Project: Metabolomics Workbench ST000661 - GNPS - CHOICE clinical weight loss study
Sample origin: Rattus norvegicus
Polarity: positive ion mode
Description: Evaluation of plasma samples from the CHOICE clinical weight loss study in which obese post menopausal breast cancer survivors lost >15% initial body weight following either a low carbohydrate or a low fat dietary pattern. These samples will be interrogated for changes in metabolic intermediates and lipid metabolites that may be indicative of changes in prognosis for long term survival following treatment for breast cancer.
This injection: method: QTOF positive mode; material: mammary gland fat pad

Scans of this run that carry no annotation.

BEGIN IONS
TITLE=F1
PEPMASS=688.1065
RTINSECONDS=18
73.030 153
73.067 76
87.045 166
89.061 581
102.069 88
117.091 83
124.081 177
131.070 84
133.086 999
134.089 72
146.094 140
155.099 112
156.102 164
168.107 94
175.096 90
177.112 751
190.120 71
199.125 139
221.138 349
243.151 106
265.165 167
267.171 378
268.174 66
309.191 116
353.218 112
397.242 73
503.310 78
679.420 68
END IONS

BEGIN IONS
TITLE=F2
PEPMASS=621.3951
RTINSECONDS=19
73.030 125
87.046 151
89.061 507
103.043 75
124.080 179
131.073 96
133.086 999
134.090 89
146.094 235
155.099 125
156.101 163
175.098 92
177.112 609
178.120 69
199.126 72
221.136 358
223.153 70
265.162 125
266.172 73
267.167 382
353.213 106
415.251 89
503.313 78
616.892 191
618.826 119
619.004 179
619.397 68
621.386 219
END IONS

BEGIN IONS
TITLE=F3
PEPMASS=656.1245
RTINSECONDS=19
73.030 120
87.046 123
89.060 608
102.068 75
124.080 143
131.070 108
133.086 999
134.089 78
146.094 82
155.098 137
156.102 72
175.095 86
177.111 756
199.125 151
221.137 370
243.152 78
265.164 194
267.169 271
353.213 132
397.241 85
415.259 88
608.381 67
652.411 240
652.614 132
653.556 117
653.699 87
654.316 68
656.130 179
END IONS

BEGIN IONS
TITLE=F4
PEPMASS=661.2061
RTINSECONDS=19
73.031 157
80.056 94
87.046 225
89.061 572
102.069 137
124.081 143
131.070 125
133.086 999
146.094 124
155.100 114
156.101 107
168.106 90
177.112 787
199.125 155
221.138 364
243.153 122
265.164 154
267.169 273
295.694 76
309.191 128
344.217 81
353.216 128
397.244 139
459.278 76
503.307 197
656.681 112
656.911 152
659.197 81
END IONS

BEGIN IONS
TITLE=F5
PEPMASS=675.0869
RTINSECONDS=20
73.031 131
87.046 187
89.061 652
102.069 113
113.061 88
124.081 190
131.071 116
133.085 999
146.092 107
155.099 119
156.101 82
175.096 114
177.112 734
199.126 125
219.121 106
221.138 372
243.152 109
265.162 126
267.171 326
309.191 136
415.257 99
441.269 110
547.336 92
669.076 223
671.921 172
672.085 149
672.562 104
675.086 660
END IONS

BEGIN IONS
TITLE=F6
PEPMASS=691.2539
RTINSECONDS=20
73.032 144
73.068 104
87.046 163
89.061 643
102.070 86
117.090 90
124.081 173
133.086 999
146.094 140
155.099 89
175.097 89
177.112 816
199.126 147
219.123 90
221.138 462
243.151 113
252.164 97
265.164 166
267.172 213
309.193 143
353.216 119
397.247 144
415.254 88
635.383 107
684.436 95
687.632 377
687.832 230
689.057 95
END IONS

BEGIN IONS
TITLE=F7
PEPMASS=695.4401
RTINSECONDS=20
87.046 124
89.061 490
124.081 139
131.070 96
133.086 961
155.098 123
175.097 111
177.113 429
199.128 103
219.123 92
221.138 308
265.175 138
267.172 387
268.176 165
311.200 127
353.221 186
371.242 134
397.252 86
441.262 90
485.313 84
547.328 90
635.399 139
656.910 92
676.245 87
686.908 169
691.863 94
693.060 113
695.433 999
END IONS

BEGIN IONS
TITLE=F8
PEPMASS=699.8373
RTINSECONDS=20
73.031 91
87.046 182
89.061 646
117.093 83
124.081 114
133.086 999
146.094 93
155.098 101
175.094 87
177.112 724
199.125 152
221.136 379
265.166 121
267.171 253
309.188 183
353.211 79
397.241 143
415.254 110
503.303 76
688.429 93
692.827 85
693.765 170
694.101 316
695.435 89
696.240 182
696.439 230
696.775 128
699.843 722
END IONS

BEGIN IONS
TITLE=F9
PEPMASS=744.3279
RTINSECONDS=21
87.046 150
89.061 608
102.068 70
113.063 72
117.091 122
124.081 92
131.069 76
133.085 999
134.090 86
146.094 111
155.098 73
175.096 80
177.112 727
199.126 123
221.138 302
243.150 123
265.165 124
267.170 251
309.190 92
353.221 116
397.243 138
591.363 115
738.461 421
740.668 206
740.861 77
741.605 79
741.736 93
741.791 139
END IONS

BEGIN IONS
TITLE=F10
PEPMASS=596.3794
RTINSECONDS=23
73.031 25
87.046 32
89.061 161
102.069 23
124.081 35
133.087 267
155.099 26
177.112 173
199.125 32
221.138 105
243.155 54
265.165 41
267.169 20
287.175 26
291.191 21
309.194 46
353.215 27
397.241 25
547.343 24
547.837 21
585.033 73
590.704 337
591.868 32
592.113 48
594.507 21
596.379 999
END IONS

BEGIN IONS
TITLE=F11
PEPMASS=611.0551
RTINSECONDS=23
73.068 29
87.044 35
89.061 172
117.096 37
133.086 315
155.098 46
175.098 42
177.112 182
199.126 54
221.138 122
243.153 41
265.167 43
267.173 83
309.189 57
393.207 34
397.243 36
591.376 39
593.356 34
599.705 54
602.373 32
605.382 366
606.629 58
608.389 48
609.125 34
611.056 999
END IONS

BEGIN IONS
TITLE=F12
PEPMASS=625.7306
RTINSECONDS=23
89.061 185
102.066 21
117.090 22
124.081 36
133.086 253
134.091 22
146.095 22
155.098 23
156.102 30
177.111 197
199.125 47
221.140 82
243.152 33
265.164 46
267.173 63
283.177 25
309.191 64
353.222 32
371.227 29
515.815 23
570.334 24
608.371 27
614.380 81
616.854 28
620.051 297
625.730 999
END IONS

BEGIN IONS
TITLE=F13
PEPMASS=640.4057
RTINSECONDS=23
87.046 40
89.061 169
124.080 49
131.072 37
133.086 331
146.095 33
155.098 53
177.111 177
199.124 45
221.138 104
256.171 31
265.169 40
267.171 63
309.194 63
327.202 35
353.214 52
371.227 33
437.233 61
503.309 58
525.281 84
547.332 35
600.385 40
611.324 53
622.271 32
629.060 32
634.733 256
636.149 52
640.404 999
END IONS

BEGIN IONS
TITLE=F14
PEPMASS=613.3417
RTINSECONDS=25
89.061 7
133.086 9
202.971 5
284.976 15
433.147 9
448.976 8
449.008 7
515.083 9
515.212 9
531.081 6
531.166 10
553.003 5
564.261 7
564.280 5
572.258 7
581.272 8
604.850 15
611.332 11
611.381 6
611.414 11
611.440 10
613.334 999
END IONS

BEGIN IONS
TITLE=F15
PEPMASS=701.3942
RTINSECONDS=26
89.059 15
117.096 19
133.088 44
136.936 10
226.156 12
316.924 10
373.065 22
397.249 12
423.079 8
423.155 20
521.117 9
541.271 45
603.073 24
603.110 33
603.325 14
641.095 10
642.212 15
652.319 17
683.394 15
699.117 8
701.388 999
END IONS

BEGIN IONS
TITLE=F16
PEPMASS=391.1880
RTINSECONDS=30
115.057 9
116.967 34
136.980 8
149.022 31
177.087 104
179.153 12
181.103 9
195.144 12
197.165 50
207.097 36
207.112 19
218.126 6
252.119 14
283.148 46
303.128 11
309.258 46
331.165 28
331.197 24
340.174 8
349.183 8
355.272 8
359.203 75
359.236 8
373.227 21
373.266 40
374.242 90
374.264 13
391.192 999
END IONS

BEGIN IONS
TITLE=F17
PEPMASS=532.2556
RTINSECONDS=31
57.076 137
87.046 97
89.063 449
121.067 280
131.069 119
133.086 576
133.100 120
163.115 59
165.094 119
175.094 153
177.111 609
233.190 596
243.152 54
265.166 113
321.238 124
472.155 553
497.344 206
527.846 907
527.886 106
528.091 425
532.250 999
END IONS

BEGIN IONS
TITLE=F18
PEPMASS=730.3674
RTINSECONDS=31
89.061 21
89.073 10
133.085 57
133.099 13
177.116 59
178.115 29
184.073 52
221.138 33
221.156 8
267.170 9
277.239 18
307.157 10
391.171 22
436.246 46
535.051 38
653.247 23
670.208 43
671.300 14
703.831 29
713.369 29
730.375 999
END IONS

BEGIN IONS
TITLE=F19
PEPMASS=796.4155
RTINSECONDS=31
73.066 18
89.062 18
117.091 7
133.085 18
146.094 11
155.095 19
177.108 15
199.121 7
213.109 7
221.137 27
267.173 29
309.188 32
397.237 18
415.256 9
552.282 16
569.357 22
613.348 6
655.360 24
692.220 30
736.318 13
745.999 25
778.358 21
778.436 6
779.456 6
796.419 999
END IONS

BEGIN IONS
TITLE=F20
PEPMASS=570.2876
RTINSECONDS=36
116.968 114
134.979 25
152.989 14
195.036 999
376.260 25
570.288 697
END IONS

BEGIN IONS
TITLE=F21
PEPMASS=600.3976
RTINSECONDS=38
57.074 20
87.047 13
89.061 34
121.065 25
133.086 62
163.116 18
165.090 12
175.095 14
177.113 46
221.137 41
224.164 146
225.167 80
225.196 17
233.188 36
265.162 12
277.215 52
279.157 23
309.195 17
321.237 23
323.730 13
353.215 24
397.251 18
520.335 12
557.349 13
577.157 18
594.720 146
598.496 25
600.396 999
END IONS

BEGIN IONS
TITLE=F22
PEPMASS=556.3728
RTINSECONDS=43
59.054 23
89.060 33
102.070 19
121.064 27
131.067 38
133.085 61
147.040 16
155.101 28
175.099 21
177.113 54
180.140 18
181.169 311
221.138 50
233.190 34
277.215 46
362.234 17
362.276 17
365.236 39
367.753 17
416.196 18
496.209 50
513.320 67
538.246 21
539.247 21
539.316 26
550.693 169
550.731 50
556.373 999
END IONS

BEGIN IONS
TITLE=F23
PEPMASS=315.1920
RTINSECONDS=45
67.058 75
67.063 32
81.072 32
97.073 54
105.034 78
107.087 40
115.057 75
117.073 51
119.088 42
123.118 35
141.110 28
145.066 47
147.080 69
149.060 999
149.082 67
151.154 77
163.161 60
171.082 61
187.111 559
195.114 44
199.113 49
199.150 33
237.210 36
255.113 50
255.236 37
269.193 109
280.235 414
298.246 87
END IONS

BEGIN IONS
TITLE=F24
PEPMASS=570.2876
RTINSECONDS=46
116.968 113
134.979 27
152.989 19
195.036 999
365.239 10
376.279 17
535.323 12
570.284 826
END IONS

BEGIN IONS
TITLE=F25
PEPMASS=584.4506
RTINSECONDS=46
116.971 98
133.086 55
177.126 25
195.034 163
195.050 67
196.041 13
209.163 34
209.201 999
255.231 15
256.120 15
306.270 17
317.208 51
390.262 38
504.387 43
531.304 110
566.115 68
575.866 69
584.455 596
END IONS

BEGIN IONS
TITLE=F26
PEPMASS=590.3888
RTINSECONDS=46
87.046 7
103.039 7
103.051 11
131.071 33
133.090 23
147.065 23
147.084 9
165.090 9
175.098 16
195.034 17
201.054 10
204.141 7
207.122 7
233.192 38
277.215 44
377.263 19
461.225 34
461.247 19
512.218 17
530.221 11
572.312 12
573.371 144
581.867 18
590.393 999
END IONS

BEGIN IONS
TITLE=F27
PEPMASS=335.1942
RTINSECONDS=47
111.119 11
121.029 47
187.147 29
211.139 31
211.167 31
229.196 32
247.129 294
282.245 36
289.206 18
299.196 18
317.179 999
317.205 430
317.279 38
318.212 95
END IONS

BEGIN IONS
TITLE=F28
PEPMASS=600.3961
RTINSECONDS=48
57.073 15
87.045 23
89.062 57
121.065 22
131.069 11
133.086 93
155.101 12
165.090 29
175.098 18
177.112 55
199.125 17
209.118 13
221.138 29
233.189 28
243.153 16
265.168 22
277.216 64
309.188 15
321.243 28
353.216 13
385.230 10
541.373 12
547.338 16
557.347 28
585.392 21
594.720 162
598.497 17
600.396 999
END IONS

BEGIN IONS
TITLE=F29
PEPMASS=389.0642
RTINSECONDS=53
116.968 361
134.979 39
152.988 23
195.036 999
329.007 13
371.054 163
389.063 51
END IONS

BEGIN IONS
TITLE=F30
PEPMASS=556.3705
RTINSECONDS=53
57.071 28
87.045 37
89.061 60
121.066 46
133.085 125
147.079 24
155.098 38
165.092 32
175.096 37
177.112 115
191.106 27
221.142 43
233.195 56
265.164 35
277.215 48
321.242 26
323.751 39
349.915 27
361.269 34
361.290 27
397.234 29
432.294 30
455.137 54
513.325 102
514.956 33
550.695 265
554.437 34
556.371 999
END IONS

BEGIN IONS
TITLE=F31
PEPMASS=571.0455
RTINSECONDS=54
57.072 35
73.030 18
87.045 32
89.062 81
117.090 28
121.063 24
133.087 105
146.095 15
147.081 20
155.100 35
165.088 50
177.110 112
199.125 56
221.140 107
233.191 82
255.156 23
265.166 28
277.215 128
321.237 28
353.227 21
389.773 17
397.249 26
497.349 25
522.313 39
527.994 56
565.367 297
569.220 54
571.046 999
END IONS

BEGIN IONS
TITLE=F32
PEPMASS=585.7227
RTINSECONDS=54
57.079 34
73.037 18
87.049 19
89.062 63
117.093 16
121.062 39
133.086 148
147.079 28
165.090 63
175.096 15
177.114 129
221.136 34
233.189 61
259.219 23
265.158 23
277.215 98
295.691 25
309.197 30
321.243 41
321.260 23
341.173 21
345.742 27
353.221 26
542.677 40
574.381 21
580.046 342
583.888 35
585.721 999
END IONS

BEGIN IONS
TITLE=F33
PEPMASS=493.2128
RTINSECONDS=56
57.072 20
135.017 10
165.033 66
165.045 23
175.021 82
195.038 49
217.017 39
275.065 29
321.025 47
331.128 475
335.197 32
337.025 146
337.050 16
339.039 16
351.145 91
377.086 340
387.187 135
387.202 96
392.150 35
395.099 489
432.887 92
433.154 129
437.157 74
451.163 999
493.213 679
END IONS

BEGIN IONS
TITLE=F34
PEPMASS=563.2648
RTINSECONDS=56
59.064 237
116.966 16
195.035 135
337.029 30
369.230 9
393.085 24
505.259 10
507.191 7
563.264 999
END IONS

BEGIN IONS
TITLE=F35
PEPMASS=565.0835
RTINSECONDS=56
116.969 31
134.979 20
159.014 12
195.036 302
252.946 16
268.952 43
295.005 10
311.006 56
329.011 138
353.045 62
371.054 999
443.060 11
565.081 109
END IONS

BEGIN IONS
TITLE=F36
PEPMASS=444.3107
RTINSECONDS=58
102.091 62
107.046 32
123.043 102
136.075 667
165.053 367
165.066 78
182.082 720
362.321 87
398.306 152
403.136 138
444.307 999
END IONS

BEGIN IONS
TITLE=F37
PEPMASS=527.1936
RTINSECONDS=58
89.064 11
133.078 24
471.129 999
521.358 54
527.193 491
END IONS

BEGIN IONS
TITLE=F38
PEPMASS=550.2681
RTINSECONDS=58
337.030 24
393.086 102
449.149 323
494.196 22
494.210 166
533.120 30
550.270 999
END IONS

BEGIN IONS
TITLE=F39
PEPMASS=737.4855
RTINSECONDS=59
133.081 15
147.076 16
177.109 26
177.120 10
219.121 8
221.138 8
233.188 8
233.207 16
265.169 9
277.219 44
321.241 42
345.741 22
361.271 10
455.148 6
520.340 6
537.155 6
651.918 7
677.438 139
677.474 14
726.490 14
728.978 102
735.165 21
737.488 999
END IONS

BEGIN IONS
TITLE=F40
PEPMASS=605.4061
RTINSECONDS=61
57.074 14
87.046 5
89.062 43
100.114 15
116.971 16
131.061 8
133.088 87
149.096 9
165.089 33
167.111 29
177.113 37
195.030 21
217.018 91
221.137 17
233.187 25
265.167 12
277.215 9
277.228 19
321.242 27
411.056 38
540.829 26
545.183 17
545.214 78
569.255 27
587.316 81
596.895 241
605.409 999
END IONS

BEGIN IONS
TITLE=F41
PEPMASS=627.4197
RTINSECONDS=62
57.077 8
89.064 44
121.069 17
131.069 24
133.088 88
135.135 12
148.888 13
175.096 7
177.111 14
184.068 14
232.985 39
233.188 55
265.167 17
277.215 43
324.902 28
324.919 9
353.209 73
397.248 21
427.010 611
445.021 65
485.298 34
520.249 47
562.837 37
567.291 37
609.339 51
609.393 13
618.900 109
627.417 999
END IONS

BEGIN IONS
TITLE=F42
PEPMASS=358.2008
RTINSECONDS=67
91.054 182
98.978 35
119.085 19
149.022 147
152.068 44
153.009 44
154.932 66
205.089 254
256.962 932
274.973 74
281.214 298
309.207 156
313.135 126
313.147 279
313.167 63
341.090 328
358.200 999
END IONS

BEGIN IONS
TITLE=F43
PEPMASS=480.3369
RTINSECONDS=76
71.096 36
89.065 74
133.085 74
146.108 9
161.116 36
166.053 15
175.099 19
177.088 9
177.107 38
195.036 99
196.049 40
247.206 45
255.171 23
281.291 24
286.272 36
291.225 20
337.267 65
339.255 275
416.328 29
420.177 73
427.353 44
444.354 90
462.306 61
462.364 107
462.388 15
463.218 15
471.822 136
480.334 999
END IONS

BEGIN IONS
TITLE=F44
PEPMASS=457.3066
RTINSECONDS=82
59.062 90
59.065 218
104.056 119
412.291 237
457.304 999
END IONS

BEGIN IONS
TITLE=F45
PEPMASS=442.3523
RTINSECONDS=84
85.031 46
123.116 18
250.966 26
250.972 52
268.975 68
320.260 44
329.017 119
330.988 30
347.027 61
424.345 34
425.341 51
442.351 999
END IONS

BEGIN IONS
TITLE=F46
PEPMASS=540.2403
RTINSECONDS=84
192.958 31
343.196 129
479.188 999
497.192 27
540.242 354
END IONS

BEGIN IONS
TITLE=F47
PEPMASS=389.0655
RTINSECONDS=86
116.968 324
134.978 46
149.044 20
152.989 23
195.036 999
207.031 86
223.064 86
225.041 12
266.999 12
281.052 62
297.083 27
329.008 16
371.054 184
389.066 45
END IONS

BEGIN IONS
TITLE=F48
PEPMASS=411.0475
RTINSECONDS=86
195.034 18
217.017 999
411.047 220
END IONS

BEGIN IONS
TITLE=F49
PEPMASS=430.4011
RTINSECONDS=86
59.064 851
121.091 31
166.084 41
167.088 69
168.092 69
328.079 13
370.126 55
370.206 41
412.283 72
412.317 29
421.751 29
430.404 999
END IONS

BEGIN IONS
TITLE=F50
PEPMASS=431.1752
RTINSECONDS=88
59.062 24
114.953 25
116.969 226
134.978 27
152.993 38
191.001 32
195.036 731
207.033 117
215.147 34
223.054 78
237.083 999
237.108 53
297.115 26
335.175 133
335.206 42
371.106 44
375.107 188
431.176 750
END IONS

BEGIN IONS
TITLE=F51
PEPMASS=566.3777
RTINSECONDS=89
104.107 27
116.969 133
133.096 13
146.980 14
171.146 11
184.074 23
195.035 999
196.041 40
311.995 10
329.001 23
330.007 21
369.208 22
371.056 121
372.052 209
383.275 17
505.205 124
507.248 334
531.148 29
548.358 20
END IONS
